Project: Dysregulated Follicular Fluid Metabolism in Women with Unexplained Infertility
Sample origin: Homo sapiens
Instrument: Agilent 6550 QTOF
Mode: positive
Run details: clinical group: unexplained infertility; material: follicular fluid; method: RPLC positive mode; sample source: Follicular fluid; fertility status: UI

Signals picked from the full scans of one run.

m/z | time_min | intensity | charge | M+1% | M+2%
688.5105 | 9.27 | 3.1e3 | - | - | -
407.7608 | 9.27 | 2.9e3 | - | - | -
998.6461 | 9.27 | 2.7e3 | - | - | -
554.4517 | 9.27 | 2.6e3 | - | - | -
349.2685 | 9.27 | 2.2e3 | - | - | -
450.3525 | 9.27 | 2.2e3 | - | - | -
516.8100 | 9.27 | 1.8e3 | - | - | -
540.8155 | 9.27 | 1.7e3 | - | - | -
840.5568 | 9.27 | 1.6e3 | - | - | -
528.3193 | 9.34 | 1.7e4 | 2 | 54 | -
240.2647 | 9.34 | 1.6e4 | 1 | 16 | -
999.6475 | 9.34 | 1.0e4 | - | - | -
352.3153 | 9.34 | 9.5e3 | 1 | 35 | -
614.4740 | 9.34 | 6.7e3 | 1 | 34 | -
280.6509 | 9.34 | 6.3e3 | 2 | 40 | -
329.2423 | 9.34 | 6.2e3 | - | - | -
592.3291 | 9.34 | 5.8e3 | 1 | 39 | -
560.3030 | 9.34 | 5.5e3 | 1 | 40 | -
658.4985 | 9.34 | 4.9e3 | 1 | 46 | -
540.3402 | 9.34 | 4.5e3 | - | - | -
335.2895 | 9.34 | 4.3e3 | - | - | -
258.1061 | 9.34 | 4.2e3 | - | - | -
788.9851 | 9.34 | 3.8e3 | 2 | 99 | -
771.4743 | 9.34 | 3.6e3 | - | - | -
732.5351 | 9.34 | 2.6e3 | - | - | -
794.5490 | 9.34 | 2.5e3 | - | - | -
768.9891 | 9.34 | 2.5e3 | - | - | -
554.3465 | 9.34 | 1.9e3 | - | - | -
287.2314 | 9.34 | 1.4e3 | - | - | -
353.2608 | 9.38 | 1.1e4 | 1 | 22 | -
485.2579 | 9.38 | 8.3e3 | - | - | -
339.2841 | 9.38 | 7.6e3 | 1 | 26 | -
423.3543 | 9.38 | 6.7e3 | - | - | -
441.3660 | 9.38 | 5.5e3 | - | - | -
598.4455 | 9.38 | 4.9e3 | - | - | -
266.2797 | 9.38 | 4.8e3 | - | - | -
309.2847 | 9.38 | 4.8e3 | - | - | -
357.2935 | 9.38 | 4.8e3 | - | - | -
541.3252 | 9.38 | 3.5e3 | - | - | -
570.2559 | 9.38 | 3.4e3 | - | - | -
414.3501 | 9.38 | 3.1e3 | - | - | -
383.3249 | 9.38 | 2.8e3 | - | - | -
255.2269 | 9.38 | 2.5e3 | - | - | -
374.2994 | 9.38 | 2.3e3 | - | - | -
355.2777 | 9.38 | 2.3e3 | - | - | -
337.2723 | 9.38 | 2.2e3 | - | - | -
501.3619 | 9.38 | 2.2e3 | - | - | -
282.2175 | 9.38 | 2.1e3 | - | - | -
255.2067 | 9.38 | 2.1e3 | - | - | -
776.5607 | 9.38 | 2.0e3 | - | - | -
769.9861 | 9.38 | 2.0e3 | - | - | -
692.4824 | 9.38 | 1.9e3 | - | - | -
445.2649 | 9.38 | 1.8e3 | - | - | -
750.4322 | 9.38 | 1.8e3 | - | - | -
553.3209 | 9.38 | 1.7e3 | - | - | -
314.2277 | 9.38 | 1.7e3 | - | - | -
344.2737 | 9.38 | 1.6e3 | - | - | -
131.0833 | 9.38 | 1.6e3 | - | - | -
135.0781 | 9.38 | 1.4e3 | - | - | -
415.3143 | 9.44 | 1.6e4 | 1 | 31 | -
413.2996 | 9.44 | 1.4e4 | 1 | 36 | -
379.2798 | 9.44 | 8.3e3 | - | - | -
492.3376 | 9.44 | 8.3e3 | 1 | 43 | -
653.2910 | 9.44 | 7.4e3 | 1 | 41 | -
594.3442 | 9.44 | 6.6e3 | - | - | -
596.3624 | 9.44 | 6.1e3 | 1 | 38 | -
265.2481 | 9.44 | 6.0e3 | - | - | -
584.4640 | 9.44 | 5.8e3 | 1 | 36 | -
354.3312 | 9.44 | 5.5e3 | - | - | -
425.2986 | 9.44 | 5.2e3 | - | - | -
395.2904 | 9.44 | 4.2e3 | - | - | -
702.5231 | 9.44 | 3.6e3 | 1 | 48 | -
452.3726 | 9.44 | 3.6e3 | - | - | -
298.3420 | 9.44 | 3.6e3 | - | - | -
547.1514 | 9.44 | 3.5e3 | - | - | -
307.2584 | 9.44 | 3.2e3 | - | - | -
247.2380 | 9.44 | 3.1e3 | - | - | -
623.2458 | 9.44 | 3.1e3 | - | - | -
376.3146 | 9.44 | 3.1e3 | - | - | -
442.3673 | 9.44 | 3.0e3 | - | - | -
815.5009 | 9.44 | 2.8e3 | - | - | -
254.2798 | 9.44 | 2.7e3 | - | - | -
473.2585 | 9.44 | 2.2e3 | - | - | -
736.5096 | 9.44 | 2.1e3 | - | - | -
405.2933 | 9.44 | 2.1e3 | - | - | -
342.2585 | 9.44 | 2.0e3 | - | - | -
838.5745 | 9.44 | 2.0e3 | - | - | -
145.0989 | 9.44 | 2.0e3 | - | - | -
159.1140 | 9.44 | 2.0e3 | - | - | -
368.2767 | 9.44 | 1.9e3 | - | - | -
433.3236 | 9.44 | 1.8e3 | - | - | -
411.2802 | 9.44 | 1.8e3 | - | - | -
486.3558 | 9.44 | 1.8e3 | - | - | -
312.1555 | 9.44 | 1.8e3 | - | - | -
780.5334 | 9.44 | 1.7e3 | - | - | -
360.3030 | 9.44 | 1.6e3 | - | - | -
369.2357 | 9.44 | 1.6e3 | - | - | -
186.0741 | 9.44 | 1.4e3 | - | - | -
854.5720 | 9.49 | 1.4e4 | 1 | 44 | 13
464.3071 | 9.49 | 1.1e4 | 1 | 32 | -
504.2998 | 9.49 | 1.0e4 | - | - | -
331.2579 | 9.49 | 7.3e3 | - | - | -
698.3494 | 9.49 | 7.1e3 | 1 | 33 | -
407.3100 | 9.49 | 6.9e3 | 1 | 40 | -
642.4705 | 9.49 | 5.1e3 | 1 | 39 | -
409.3250 | 9.49 | 4.3e3 | - | - | -
686.4966 | 9.49 | 3.7e3 | - | - | -
441.3085 | 9.49 | 3.6e3 | - | - | -
271.2010 | 9.49 | 3.3e3 | - | - | -
590.3697 | 9.49 | 3.1e3 | - | - | -
324.3211 | 9.49 | 2.8e3 | - | - | -
465.3497 | 9.49 | 2.5e3 | - | - | -
521.8310 | 9.49 | 2.4e3 | - | - | -
435.3402 | 9.49 | 2.4e3 | - | - | -
431.3094 | 9.49 | 2.3e3 | - | - | -
746.5474 | 9.49 | 2.3e3 | - | - | -
314.3362 | 9.49 | 2.3e3 | - | - | -
355.2222 | 9.49 | 2.2e3 | - | - | -
783.0050 | 9.49 | 2.2e3 | - | - | -
575.3815 | 9.49 | 2.0e3 | - | - | -
402.3859 | 9.49 | 2.0e3 | - | - | -
859.5270 | 9.49 | 2.0e3 | - | - | -
906.4924 | 9.49 | 1.8e3 | - | - | -
558.3456 | 9.49 | 1.7e3 | - | - | -
629.4943 | 9.49 | 1.7e3 | - | - | -
488.3644 | 9.49 | 1.6e3 | - | - | -
246.2376 | 9.49 | 1.6e3 | - | - | -
284.2899 | 9.54 | 1.5e4 | 1 | 23 | -
898.5974 | 9.54 | 8.3e3 | 1 | 48 | -
400.3711 | 9.54 | 7.2e3 | - | - | -
332.3259 | 9.54 | 6.5e3 | 1 | 30 | -
358.2225 | 9.54 | 4.8e3 | - | - | -
542.8313 | 9.54 | 3.4e3 | - | - | -
467.3655 | 9.54 | 2.5e3 | - | - | -
273.1079 | 9.54 | 2.5e3 | - | - | -
446.3769 | 9.54 | 2.3e3 | - | - | -
310.1964 | 9.54 | 2.2e3 | - | - | -
407.3467 | 9.54 | 2.0e3 | - | - | -
784.0038 | 9.54 | 1.9e3 | - | - | -
791.0002 | 9.63 | 7.7e3 | 2 | 84 | -
598.3775 | 9.63 | 5.2e3 | 1 | 47 | -
340.3153 | 9.63 | 4.5e3 | - | - | -
942.6227 | 9.63 | 3.9e3 | 1 | 55 | -
598.2858 | 9.63 | 3.3e3 | - | - | -
608.3145 | 9.63 | 3.2e3 | - | - | -
672.5151 | 9.63 | 2.8e3 | - | - | -
730.5211 | 9.63 | 2.8e3 | - | - | -
804.0063 | 9.63 | 2.7e3 | 2 | 81 | -
422.7842 | 9.63 | 2.7e3 | 2 | 84 | -
334.3054 | 9.63 | 2.4e3 | - | - | -
281.6587 | 9.67 | 1.4e4 | 2 | 33 | -
381.2929 | 9.67 | 1.2e4 | 1 | 25 | -
466.3225 | 9.67 | 1.0e4 | 1 | 28 | -
333.2735 | 9.67 | 9.5e3 | 1 | 22 | -
311.3044 | 9.67 | 8.1e3 | - | - | -
488.2769 | 9.67 | 7.2e3 | - | - | -
454.3823 | 9.67 | 4.0e3 | - | - | -
311.1807 | 9.67 | 3.9e3 | - | - | -
716.5403 | 9.67 | 2.3e3 | - | - | -
302.6906 | 9.67 | 1.8e3 | - | - | -
805.0163 | 9.72 | 1.5e4 | 2 | 95 | -
535.3467 | 9.72 | 5.6e3 | 2 | 70 | -
342.3672 | 9.72 | 4.0e3 | - | - | -
551.3240 | 9.72 | 4.0e3 | 2 | 43 | -
797.0243 | 9.72 | 3.0e3 | 2 | 96 | -
986.6490 | 9.72 | 2.5e3 | - | - | -
813.0009 | 9.72 | 2.5e3 | 2 | 80 | -
312.3569 | 9.72 | 2.4e3 | - | - | -
641.4402 | 9.72 | 2.0e3 | - | - | -
268.2954 | 9.80 | 1.2e4 | 1 | 21 | -
310.6788 | 9.80 | 5.5e3 | - | - | -
460.8094 | 9.80 | 2.7e3 | - | - | -
411.3570 | 9.80 | 2.0e3 | - | - | -
627.4674 | 9.80 | 2.0e3 | - | - | -
397.3392 | 9.85 | 1.1e4 | - | - | -
534.3825 | 9.85 | 7.1e3 | - | - | -
474.3081 | 9.85 | 4.7e3 | - | - | -
228.1923 | 9.85 | 4.4e3 | - | - | -
365.2990 | 9.85 | 3.8e3 | - | - | -
336.3208 | 9.90 | 1.2e4 | 1 | 28 | -
861.4828 | 9.90 | 8.6e3 | 2 | 84 | -
326.3730 | 9.90 | 4.5e3 | - | - | -
319.2945 | 9.90 | 4.5e3 | - | - | -
409.3721 | 9.90 | 3.8e3 | - | - | -
359.2899 | 9.96 | 1.2e4 | - | - | -
599.8037 | 9.96 | 6.2e3 | 2 | 79 | -
535.4462 | 9.96 | 6.2e3 | - | - | -
121.0261 | 9.96 | 3.8e3 | - | - | -
847.4676 | 9.96 | 3.5e3 | 2 | 77 | -
972.6094 | 9.96 | 2.7e3 | - | - | -
474.4100 | 9.96 | 2.3e3 | - | - | -
326.3086 | 9.96 | 1.8e3 | - | - | -
430.3683 | 9.96 | 1.7e3 | - | - | -
525.1743 | 10.00 | 1.6e4 | - | - | -
695.3420 | 10.00 | 1.1e4 | - | - | -
986.4838 | 10.00 | 8.7e3 | 2 | 115 | -
988.9624 | 10.00 | 7.8e3 | 2 | 112 | -
675.2524 | 10.00 | 7.7e3 | 1 | 43 | -
656.8008 | 10.00 | 7.4e3 | - | - | -
951.5188 | 10.00 | 6.9e3 | - | - | -
917.9491 | 10.00 | 5.2e3 | 2 | 107 | -
680.3394 | 10.00 | 5.1e3 | - | - | -
717.3268 | 10.00 | 4.9e3 | - | - | -
977.9260 | 10.00 | 3.9e3 | - | - | -
670.5028 | 10.00 | 2.8e3 | - | - | -
113.1306 | 10.00 | 2.4e3 | - | - | -
714.5268 | 10.00 | 2.3e3 | - | - | -
370.3984 | 10.05 | 1.5e4 | 1 | 23 | -
312.3210 | 10.05 | 1.4e4 | 1 | 22 | -
368.3465 | 10.05 | 8.1e3 | - | - | -
996.6082 | 10.05 | 7.9e3 | 1 | 61 | -
491.3651 | 10.05 | 5.6e3 | - | - | -
531.2667 | 10.12 | 1.4e4 | 1 | 34 | -
268.2592 | 10.12 | 1.0e4 | - | - | -
296.2904 | 10.12 | 8.7e3 | - | - | -
240.2284 | 10.12 | 7.6e3 | - | - | -
226.2126 | 10.12 | 6.0e3 | - | - | -
763.3870 | 10.12 | 5.8e3 | - | - | -
716.3379 | 10.12 | 5.6e3 | - | - | -
643.2832 | 10.12 | 5.0e3 | - | - | -
694.3533 | 10.12 | 4.9e3 | - | - | -
576.3924 | 10.12 | 4.8e3 | - | - | -
752.3959 | 10.12 | 3.1e3 | - | - | -
436.3371 | 10.16 | 1.8e4 | - | - | -
723.5780 | 10.16 | 1.7e4 | 1 | 45 | -
554.4313 | 10.16 | 1.6e4 | - | - | -
282.2742 | 10.16 | 1.2e4 | - | - | -
459.3378 | 10.16 | 1.0e4 | - | - | -
473.3120 | 10.16 | 9.9e3 | - | - | -
517.3794 | 10.16 | 9.6e3 | - | - | -
254.2448 | 10.16 | 9.3e3 | - | - | -
296.3262 | 10.16 | 8.9e3 | - | - | -
626.4885 | 10.16 | 8.8e3 | - | - | -
561.4034 | 10.16 | 8.0e3 | - | - | -
652.5547 | 10.16 | 7.9e3 | - | - | -
541.3790 | 10.16 | 5.9e3 | - | - | -
529.5221 | 10.16 | 5.8e3 | - | - | -
311.2951 | 10.16 | 4.9e3 | - | - | -
362.3059 | 10.16 | 4.8e3 | - | - | -
401.3360 | 10.22 | 1.7e4 | - | - | -
584.3040 | 10.22 | 1.7e4 | - | - | -
437.3532 | 10.22 | 1.6e4 | 1 | 29 | -
381.3094 | 10.22 | 1.3e4 | - | - | -
393.3313 | 10.22 | 1.3e4 | - | - | -
431.3450 | 10.22 | 1.2e4 | - | - | -
543.3931 | 10.22 | 1.1e4 | - | - | -
823.5929 | 10.22 | 1.1e4 | 1 | 47 | -
482.4105 | 10.22 | 9.8e3 | - | - | -
443.3849 | 10.22 | 9.4e3 | - | - | -
424.4073 | 10.22 | 9.4e3 | - | - | -
256.2593 | 10.22 | 9.3e3 | - | - | -
426.3671 | 10.22 | 9.1e3 | - | - | -
297.2164 | 10.22 | 9.0e3 | - | - | -
474.4407 | 10.22 | 8.8e3 | - | - | -
149.0205 | 10.22 | 7.8e3 | - | - | -
369.3786 | 10.22 | 7.7e3 | - | - | -
473.3524 | 10.22 | 7.6e3 | - | - | -
455.3411 | 10.22 | 7.6e3 | - | - | -
389.3712 | 10.22 | 7.6e3 | - | - | -
395.4292 | 10.22 | 6.3e3 | - | - | -
255.0803 | 10.22 | 6.3e3 | - | - | -
381.3666 | 10.22 | 6.0e3 | - | - | -
441.3653 | 10.22 | 5.9e3 | - | - | -
604.3025 | 10.22 | 5.8e3 | - | - | -
413.3330 | 10.22 | 5.5e3 | - | - | -
411.3737 | 10.26 | 1.7e4 | 1 | 37 | -
441.2922 | 10.26 | 1.6e4 | - | - | -
488.4437 | 10.26 | 1.6e4 | - | - | -
395.3813 | 10.26 | 1.5e4 | - | - | -
445.3605 | 10.26 | 1.4e4 | 1 | 38 | -
578.4117 | 10.26 | 1.4e4 | 1 | 45 | -
477.3872 | 10.26 | 1.3e4 | - | - | -
461.3539 | 10.26 | 1.3e4 | - | - | -
478.4177 | 10.26 | 1.2e4 | - | - | -
368.3820 | 10.26 | 1.2e4 | - | - | -
475.3707 | 10.26 | 1.2e4 | - | - | -
466.4159 | 10.26 | 1.1e4 | - | - | -
574.3774 | 10.26 | 9.6e3 | - | - | -
377.3714 | 10.26 | 9.1e3 | - | - | -
457.3981 | 10.26 | 8.3e3 | - | - | -
443.3429 | 10.26 | 8.2e3 | - | - | -
163.1453 | 10.26 | 7.8e3 | - | - | -
478.3864 | 10.26 | 7.7e3 | - | - | -
413.2982 | 10.26 | 7.6e3 | - | - | -
389.3353 | 10.26 | 7.5e3 | - | - | -
302.3003 | 10.26 | 7.5e3 | - | - | -
372.2386 | 10.26 | 7.0e3 | - | - | -
387.3201 | 10.26 | 6.8e3 | - | - | -
325.3052 | 10.26 | 6.7e3 | - | - | -
494.4122 | 10.26 | 6.7e3 | - | - | -
158.1511 | 10.26 | 6.5e3 | - | - | -
563.4777 | 10.26 | 6.4e3 | - | - | -
514.4355 | 10.26 | 6.3e3 | - | - | -
123.0786 | 10.26 | 6.2e3 | - | - | -
352.3156 | 10.26 | 6.0e3 | - | - | -
181.1555 | 10.26 | 5.7e3 | - | - | -
405.3292 | 10.26 | 5.7e3 | - | - | -
535.3872 | 10.26 | 5.4e3 | - | - | -
510.4422 | 10.31 | 1.7e4 | 1 | 40 | -
584.4790 | 10.31 | 1.7e4 | 1 | 37 | -
470.4480 | 10.31 | 1.6e4 | 1 | 40 | -
449.3904 | 10.31 | 1.6e4 | 1 | 38 | -
584.2539 | 10.31 | 1.6e4 | - | - | -
498.4443 | 10.31 | 1.6e4 | - | - | -
656.5358 | 10.31 | 1.5e4 | 1 | 41 | 41
447.3396 | 10.31 | 1.5e4 | - | - | -
457.3581 | 10.31 | 1.5e4 | 1 | 39 | -
341.3543 | 10.31 | 1.4e4 | - | - | -
645.4866 | 10.31 | 1.3e4 | - | - | -
439.3767 | 10.31 | 1.3e4 | - | - | -
463.3698 | 10.31 | 1.2e4 | - | - | -
461.3894 | 10.31 | 1.1e4 | - | - | -
118.0866 | 10.31 | 9.7e3 | - | - | -
526.4730 | 10.31 | 9.3e3 | - | - | -
532.3499 | 10.31 | 9.2e3 | - | - | -
508.4284 | 10.31 | 7.1e3 | - | - | -
142.9990 | 10.31 | 7.0e3 | - | - | -
349.3406 | 10.31 | 6.7e3 | - | - | -
417.3301 | 10.31 | 6.6e3 | - | - | -
424.3363 | 10.31 | 6.4e3 | - | - | -
375.3559 | 10.31 | 5.6e3 | - | - | -
534.3677 | 10.31 | 5.6e3 | - | - | -
335.2880 | 10.31 | 5.2e3 | - | - | -
435.3411 | 10.36 | 1.7e4 | - | - | -
419.2287 | 10.36 | 1.6e4 | - | - | -
208.1296 | 10.36 | 1.5e4 | - | - | -
109.0995 | 10.36 | 1.4e4 | - | - | -
488.3926 | 10.36 | 1.3e4 | - | - | -
363.1665 | 10.36 | 1.3e4 | - | - | -
459.3739 | 10.36 | 1.2e4 | - | - | -
539.4296 | 10.36 | 1.2e4 | - | - | -
487.4071 | 10.36 | 1.2e4 | - | - | -
851.6238 | 10.36 | 1.2e4 | - | - | -
566.3136 | 10.36 | 1.2e4 | - | - | -
123.1146 | 10.36 | 1.0e4 | - | - | -
556.4269 | 10.36 | 9.3e3 | - | - | -
295.2221 | 10.36 | 8.9e3 | - | - | -
554.4683 | 10.36 | 8.8e3 | - | - | -
223.1657 | 10.36 | 8.8e3 | - | - | -
445.3957 | 10.36 | 8.0e3 | - | - | -
452.4381 | 10.36 | 7.8e3 | - | - | -
613.4346 | 10.36 | 7.8e3 | - | - | -
684.5499 | 10.36 | 7.6e3 | - | - | -
450.4230 | 10.36 | 7.1e3 | - | - | -
741.5439 | 10.36 | 7.1e3 | - | - | -
728.5771 | 10.36 | 7.1e3 | - | - | -
587.4218 | 10.36 | 7.1e3 | - | - | -
479.4010 | 10.36 | 6.7e3 | - | - | -
475.4029 | 10.36 | 6.5e3 | - | - | -
469.3946 | 10.36 | 6.3e3 | - | - | -
128.0597 | 10.36 | 6.1e3 | - | - | -
175.1450 | 10.36 | 5.9e3 | - | - | -
133.0989 | 10.36 | 5.6e3 | - | - | -
207.1708 | 10.36 | 5.6e3 | - | - | -
437.1872 | 10.36 | 5.6e3 | - | - | -
251.0427 | 10.36 | 5.4e3 | - | - | -
557.5521 | 10.36 | 5.1e3 | - | - | -
105.0681 | 10.40 | 1.6e4 | - | - | -
277.2118 | 10.40 | 1.4e4 | - | - | -
313.2689 | 10.40 | 1.2e4 | - | - | -
472.4290 | 10.40 | 1.2e4 | - | - | -
115.0522 | 10.40 | 1.2e4 | - | - | -
499.4445 | 10.40 | 1.0e4 | - | - | -
261.2171 | 10.40 | 1.0e4 | - | - | -
571.4257 | 10.40 | 9.7e3 | 1 | 53 | -
555.4358 | 10.40 | 9.7e3 | - | - | -
463.4057 | 10.40 | 9.1e3 | - | - | -
554.5027 | 10.40 | 9.0e3 | - | - | -
550.4732 | 10.40 | 8.6e3 | - | - | -
489.4214 | 10.40 | 8.5e3 | - | - | -
161.1297 | 10.40 | 8.4e3 | - | - | -
387.1785 | 10.40 | 8.4e3 | - | - | -
451.4072 | 10.40 | 7.7e3 | - | - | -
772.6022 | 10.40 | 7.6e3 | - | - | -
437.4252 | 10.40 | 7.6e3 | - | - | -
492.3979 | 10.40 | 7.5e3 | - | - | -
721.5270 | 10.40 | 6.6e3 | - | - | -
135.1143 | 10.40 | 6.6e3 | - | - | -
473.4309 | 10.40 | 6.5e3 | - | - | -
459.4088 | 10.40 | 6.5e3 | - | - | -
548.4587 | 10.40 | 6.3e3 | - | - | -
147.1143 | 10.40 | 6.2e3 | - | - | -
121.0989 | 10.40 | 6.0e3 | - | - | -
137.1299 | 10.40 | 5.6e3 | - | - | -
370.2887 | 10.40 | 5.3e3 | - | - | -
602.5181 | 10.46 | 1.7e4 | - | - | -
541.4528 | 10.46 | 1.5e4 | - | - | -
251.1964 | 10.46 | 1.5e4 | - | - | -
588.5095 | 10.46 | 1.2e4 | 1 | 48 | 46
529.4161 | 10.46 | 1.2e4 | 1 | 43 | -
510.4796 | 10.46 | 1.2e4 | - | - | -
528.4835 | 10.46 | 1.2e4 | 1 | 44 | -
427.3733 | 10.46 | 1.1e4 | - | - | -
536.4617 | 10.46 | 1.1e4 | - | - | -
606.5008 | 10.46 | 1.0e4 | - | - | -
607.4846 | 10.46 | 1.0e4 | - | - | -
501.3849 | 10.46 | 9.5e3 | - | - | -
860.6546 | 10.46 | 8.4e3 | - | - | -
492.4341 | 10.46 | 8.2e3 | - | - | -
627.5193 | 10.46 | 7.4e3 | - | - | -
